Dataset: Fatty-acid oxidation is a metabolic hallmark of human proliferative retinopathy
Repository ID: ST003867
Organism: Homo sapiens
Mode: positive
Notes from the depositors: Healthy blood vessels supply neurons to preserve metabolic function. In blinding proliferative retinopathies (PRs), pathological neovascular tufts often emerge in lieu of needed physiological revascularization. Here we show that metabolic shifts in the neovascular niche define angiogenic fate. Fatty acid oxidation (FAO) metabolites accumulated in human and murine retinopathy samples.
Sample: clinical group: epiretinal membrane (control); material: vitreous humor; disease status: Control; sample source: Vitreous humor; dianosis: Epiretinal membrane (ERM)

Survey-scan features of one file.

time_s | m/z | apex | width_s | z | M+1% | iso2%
22 | 100.112 | 1.4e6 | 2 | - | - | -
23 | 171.149 | 2.2e6 | 5 | - | - | -
30 | 171.149 | 2.2e6 | 9 | - | - | -
30 | 114.091 | 1.6e6 | 23 | - | - | -
30 | 217.107 | 1.3e6 | 51 | - | - | -
32 | 74.096 | 2.4e6 | 3 | - | - | -
35 | 74.096 | 1.8e6 | 5 | - | - | -
39 | 171.149 | 2.0e6 | 6 | - | - | -
41 | 124.087 | 1.6e6 | 18 | - | - | -
46 | 124.087 | 1.7e6 | 7 | - | - | -
55 | 124.087 | 2.1e6 | 5 | - | - | -
61 | 158.027 | 1.9e6 | 5 | - | - | -
65 | 158.027 | 1.9e6 | 11 | - | - | -
69 | 83.060 | 1.3e6 | 20 | - | - | -
69 | 124.087 | 1.8e6 | 4 | - | - | -
79 | 83.060 | 1.4e6 | 6 | - | - | -
82 | 158.027 | 1.9e6 | 18 | - | - | -
91 | 124.087 | 2.4e6 | 34 | - | - | -
91 | 124.087 | 1.9e6 | 2 | - | - | -
97 | 219.174 | 2.5e6 | 2 | 1 | 15 | -
98 | 214.090 | 9.6e6 | 6 | - | - | -
98 | 663.454 | 6.0e6 | 4 | 1 | 43 | 9
98 | 610.185 | 2.3e6 | 4 | 1 | 41 | 28
98 | 702.214 | 1.7e6 | 3 | 1 | 54 | 38
98 | 536.166 | 1.1e7 | 4 | 1 | 44 | 26
98 | 621.311 | 4.9e6 | 4 | 1 | 32 | 8
99 | 628.195 | 1.9e6 | 3 | 1 | 47 | 26
99 | 371.101 | 4.7e6 | 5 | 1 | 3 | 15
99 | 223.064 | 1.6e6 | 3 | 1 | 5 | 8
100 | 637.306 | 1.0e7 | 5 | 1 | 34 | 6
100 | 654.332 | 4.5e6 | 5 | 1 | 34 | 7
100 | 419.316 | 1.8e6 | 5 | 1 | 28 | 4
100 | 445.120 | 1.4e6 | 6 | 1 | 26 | 19
101 | 391.284 | 7.1e6 | 5 | 1 | 24 | 3
101 | 363.253 | 5.4e6 | 4 | 1 | 22 | 2
103 | 172.115 | 2.3e6 | 6 | 1 | 9 | -
103 | 149.023 | 4.1e7 | 3 | 1 | 11 | 1
104 | 149.023 | 5.1e7 | 4 | 1 | 9 | 1
104 | 279.159 | 2.4e7 | 4 | 1 | 17 | 1
104 | 484.254 | 1.2e7 | 4 | 1 | 25 | 3
104 | 205.086 | 1.1e7 | 4 | 1 | 12 | -
104 | 199.169 | 4.5e6 | 4 | 1 | 10 | -
104 | 111.117 | 3.7e6 | 5 | 1 | 9 | -
104 | 506.239 | 2.1e6 | 4 | 1 | 27 | 5
104 | 395.207 | 1.7e6 | 6 | 1 | 22 | -
104 | 163.075 | 5.2e6 | 4 | 1 | 10 | -
106 | 214.090 | 1.0e7 | 6 | - | - | -
106 | 269.100 | 7.0e6 | 4 | 1 | 16 | 5
106 | 249.185 | 4.0e6 | 5 | 1 | 15 | -
106 | 531.408 | 2.1e6 | 4 | 1 | 31 | 5
106 | 269.248 | 1.5e6 | 5 | 1 | 18 | -
107 | 123.080 | 1.7e6 | 5 | - | - | -
108 | 452.322 | 3.1e6 | 4 | 1 | 22 | -
108 | 413.217 | 2.1e6 | 4 | 1 | 20 | -
108 | 295.227 | 1.5e6 | 5 | 1 | 16 | -
108 | 502.244 | 1.5e6 | 4 | 1 | 26 | -
109 | 277.128 | 2.2e6 | 4 | 1 | 10 | -
109 | 203.091 | 2.1e6 | 4 | 1 | 9 | -
109 | 157.050 | 1.9e6 | 4 | 1 | 6 | -
110 | 219.196 | 1.5e6 | 4 | 1 | 11 | 21
111 | 113.060 | 1.6e6 | 12 | - | - | -
112 | 98.984 | 4.4e6 | 4 | - | - | -
112 | 267.172 | 2.0e7 | 3 | 1 | 13 | 2
112 | 211.109 | 6.3e6 | 3 | 1 | 8 | -
112 | 155.047 | 2.7e6 | 3 | - | - | -
112 | 318.191 | 1.7e6 | 4 | 1 | 12 | -
112 | 119.086 | 1.4e6 | 6 | - | - | -
113 | 123.080 | 3.8e6 | 9 | 1 | 8 | -
114 | 135.080 | 7.7e6 | 2 | 1 | 16 | -
115 | 119.086 | 4.0e7 | 2 | 1 | 10 | -
115 | 460.269 | 9.1e6 | 5 | 1 | 26 | 4
115 | 399.251 | 7.3e6 | 4 | 1 | 19 | -
115 | 397.201 | 3.8e6 | 4 | 1 | 22 | -
115 | 163.075 | 3.4e6 | 4 | 1 | 9 | 5
115 | 228.196 | 2.8e6 | 5 | - | - | -
115 | 212.020 | 2.2e6 | 4 | 1 | 12 | 9
115 | 133.065 | 1.4e6 | 3 | - | - | -
116 | 415.212 | 2.6e8 | 4 | 1 | 27 | 4
116 | 432.238 | 3.6e7 | 4 | 1 | 26 | 3
116 | 281.138 | 1.4e7 | 4 | 1 | 15 | -
116 | 135.080 | 1.4e7 | 3 | 1 | 9 | -
116 | 437.193 | 9.2e6 | 4 | 1 | 25 | 5
116 | 295.118 | 3.7e6 | 4 | 1 | 13 | -
116 | 107.085 | 2.0e6 | 5 | 1 | 9 | -
117 | 244.191 | 6.9e6 | 2 | 1 | 16 | -
117 | 453.167 | 3.0e6 | 5 | 1 | 21 | 7
117 | 193.159 | 1.6e6 | 2 | - | - | -
117 | 338.342 | 2.1e7 | 4 | 1 | 26 | 2
117 | 209.154 | 5.6e6 | 2 | 1 | 13 | -
117 | 198.185 | 5.4e6 | 3 | 1 | 12 | -
117 | 387.193 | 1.8e6 | 4 | 1 | 25 | -
118 | 119.086 | 2.7e7 | 4 | - | - | -
118 | 226.180 | 2.4e7 | 4 | 1 | 13 | 1
118 | 228.196 | 1.9e7 | 4 | 1 | 13 | 1
118 | 383.327 | 3.9e6 | 4 | 1 | 22 | -
118 | 191.143 | 3.8e6 | 4 | 1 | 13 | -
118 | 173.133 | 3.0e6 | 4 | 1 | 14 | -
118 | 285.094 | 2.6e6 | 3 | 1 | 18 | -
118 | 208.170 | 6.0e6 | 4 | 1 | 12 | -
118 | 290.160 | 2.0e6 | 4 | 1 | 18 | -
118 | 211.169 | 1.9e6 | 4 | 1 | 15 | -
118 | 85.076 | 1.4e6 | 3 | - | - | -
120 | 115.112 | 7.5e6 | 2 | - | - | -
120 | 119.086 | 5.9e6 | 3 | - | - | -
120 | 399.322 | 1.9e6 | 4 | 1 | 23 | -
120 | 265.004 | 1.8e6 | 4 | - | - | -
120 | 192.138 | 2.4e6 | 3 | 1 | 10 | -
121 | 191.164 | 4.1e7 | 3 | 1 | 11 | 1
121 | 354.337 | 5.8e6 | 4 | 1 | 19 | 3
121 | 156.138 | 2.8e6 | 3 | 1 | 8 | -
121 | 116.115 | 1.4e6 | 3 | - | - | -
121 | 173.154 | 6.8e6 | 3 | 1 | 10 | -
121 | 213.146 | 4.7e6 | 3 | 1 | 9 | -
121 | 117.091 | 4.3e6 | 3 | 1 | 7 | -
121 | 100.076 | 2.3e6 | 4 | - | - | -
122 | 249.206 | 2.5e6 | 3 | 1 | 13 | -
122 | 158.154 | 7.7e6 | 3 | 1 | 9 | -
122 | 225.196 | 5.9e6 | 3 | 1 | 13 | -
122 | 172.133 | 2.4e6 | 3 | 1 | 8 | -
122 | 170.118 | 2.3e6 | 3 | - | - | -
123 | 169.086 | 5.3e6 | 3 | 1 | 9 | -
123 | 336.326 | 3.3e6 | 5 | 1 | 20 | -
123 | 155.107 | 2.7e6 | 4 | 1 | 7 | -
123 | 153.091 | 2.3e6 | 4 | 1 | 10 | -
123 | 137.096 | 2.2e6 | 4 | 1 | 9 | -
123 | 141.091 | 2.0e6 | 4 | - | - | -
123 | 119.086 | 1.8e6 | 4 | - | - | -
123 | 227.128 | 1.4e6 | 4 | - | - | -
123 | 165.091 | 1.4e6 | 4 | 1 | 10 | -
123 | 125.096 | 1.4e6 | 4 | - | - | -
123 | 226.180 | 1.8e7 | 3 | 1 | 14 | 2
123 | 123.080 | 8.5e6 | 4 | 1 | 7 | -
123 | 244.191 | 7.0e6 | 3 | 1 | 13 | -
123 | 211.169 | 6.8e6 | 3 | 1 | 12 | 3
123 | 256.227 | 3.5e6 | 3 | 1 | 13 | -
123 | 109.101 | 2.6e6 | 3 | 1 | 9 | -
123 | 97.065 | 2.6e6 | 4 | 1 | 6 | -
123 | 183.102 | 2.4e6 | 4 | 1 | 9 | -
123 | 121.101 | 2.3e6 | 3 | 1 | 9 | -
123 | 111.080 | 2.0e6 | 4 | - | - | -
123 | 115.075 | 2.0e6 | 4 | 1 | 7 | -
123 | 139.075 | 2.0e6 | 3 | 1 | 8 | -
123 | 183.078 | 1.9e6 | 2 | - | - | -
123 | 372.347 | 1.8e6 | 3 | 1 | 19 | -
123 | 95.086 | 1.8e6 | 3 | - | - | -
123 | 200.201 | 1.8e6 | 3 | - | - | -
123 | 109.065 | 1.6e6 | 3 | - | - | -
123 | 398.093 | 1.5e6 | 2 | - | - | -
123 | 139.112 | 1.4e6 | 3 | - | - | -
123 | 167.107 | 1.3e6 | 4 | 1 | 12 | -
123 | 179.107 | 1.3e6 | 4 | 1 | 12 | -
124 | 228.196 | 6.2e7 | 3 | 1 | 14 | -
124 | 193.159 | 7.4e6 | 3 | 1 | 12 | -
124 | 384.077 | 7.3e6 | 2 | - | - | -
124 | 181.026 | 6.3e6 | 3 | 1 | 5 | -
124 | 175.148 | 4.2e6 | 3 | 1 | 14 | -
124 | 348.056 | 3.4e6 | 2 | 1 | 13 | -
124 | 223.115 | 2.4e6 | 3 | 1 | 15 | 28
124 | 383.093 | 2.1e6 | 2 | - | - | -
124 | 242.211 | 2.0e6 | 3 | 1 | 13 | -
124 | 212.165 | 1.9e6 | 3 | 1 | 11 | -
124 | 192.050 | 3.3e6 | 4 | - | - | -
124 | 174.040 | 2.6e6 | 5 | - | - | -
124 | 330.046 | 1.8e6 | 2 | - | - | -
125 | 140.107 | 3.9e6 | 8 | 1 | 8 | -
126 | 158.027 | 4.4e6 | 5 | 1 | 6 | 5
126 | 214.090 | 2.1e7 | 5 | - | - | -
134 | 124.087 | 2.1e6 | 9 | - | - | -
139 | 124.087 | 6.3e6 | 3 | - | - | -
141 | 124.087 | 1.2e7 | 3 | - | - | -
143 | 124.087 | 1.9e7 | 5 | - | - | -
144 | 124.087 | 8.3e6 | 2 | 1 | 14 | -
146 | 83.060 | 2.6e6 | 13 | - | - | -
146 | 158.027 | 2.2e6 | 15 | - | - | -
146 | 85.076 | 1.6e6 | 3 | - | - | -
146 | 228.196 | 7.0e7 | 3 | 1 | 14 | 1
146 | 193.159 | 7.9e6 | 3 | 1 | 13 | -
146 | 211.169 | 7.3e6 | 3 | 1 | 14 | -
146 | 175.148 | 4.6e6 | 3 | 1 | 12 | -
146 | 256.227 | 3.0e6 | 2 | 1 | 15 | -
147 | 226.180 | 1.6e7 | 3 | 1 | 13 | 2
147 | 244.191 | 6.2e6 | 3 | 1 | 13 | -
148 | 212.165 | 1.8e6 | 3 | 1 | 11 | -
149 | 158.027 | 2.1e6 | 6 | - | - | -
150 | 223.115 | 1.6e6 | 5 | 1 | 12 | -
153 | 177.039 | 1.8e6 | 3 | - | - | -
155 | 172.133 | 2.1e6 | 8 | 1 | 8 | -
155 | 124.087 | 2.0e6 | 62 | - | - | -
159 | 171.149 | 1.2e7 | 8 | 1 | 10 | -
163 | 373.038 | 7.2e6 | 9 | 1 | 13 | 2
165 | 366.067 | 1.6e6 | 2 | 1 | 11 | -
167 | 368.083 | 7.6e6 | 7 | 1 | 13 | 2
167 | 351.056 | 1.5e6 | 10 | 1 | 12 | -
167 | 366.067 | 1.9e6 | 2 | 1 | 12 | -
169 | 177.039 | 5.0e6 | 11 | 1 | 7 | 1
170 | 141.018 | 3.0e6 | 11 | 1 | 6 | -
176 | 113.035 | 5.2e6 | 12 | - | - | -
178 | 113.035 | 8.0e6 | 2 | - | - | -
178 | 195.088 | 1.8e6 | 12 | 1 | 8 | -
180 | 113.035 | 1.5e7 | 3 | - | - | -
